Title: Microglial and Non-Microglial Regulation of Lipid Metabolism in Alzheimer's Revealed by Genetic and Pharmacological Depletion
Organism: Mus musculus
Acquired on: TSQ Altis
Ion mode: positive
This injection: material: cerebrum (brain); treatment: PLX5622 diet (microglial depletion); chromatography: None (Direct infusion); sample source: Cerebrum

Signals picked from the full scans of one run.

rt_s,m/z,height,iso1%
331,919.3,2.6e5,-
332,615.2,3.1e5,-
332,660.9,2.7e5,-
332,925.2,2.6e5,-
332,660.1,1.8e5,-
333,717.8,3.3e5,-
333,927.1,2.9e5,-
333,953.1,2.8e5,-
333,944.2,2.8e5,-
333,962.6,2.3e5,-
333,979.2,2.3e5,-
333,903.1,3.3e5,-
333,875.5,3.2e5,-
333,939.6,3.1e5,-
333,852.2,3.0e5,-
333,637.0,2.8e5,-
333,663.7,2.4e5,-
333,658.3,2.3e5,-
333,618.1,2.1e5,-
333,619.8,1.5e5,-
334,866.0,3.2e5,-
334,941.3,3.0e5,-
334,949.1,2.8e5,-
334,613.8,2.5e5,-
334,665.1,2.4e5,-
334,917.3,2.3e5,-
334,678.6,2.2e5,-
334,634.6,2.0e5,-
335,970.3,3.2e5,-
335,976.9,2.8e5,-
335,929.0,2.6e5,-
335,972.3,2.5e5,-
335,685.9,2.0e5,-
336,918.2,2.9e5,-
336,985.8,2.8e5,-
336,872.8,2.6e5,-
336,996.1,2.5e5,-
336,890.2,2.5e5,-
336,638.3,2.2e5,-
336,610.9,2.1e5,-
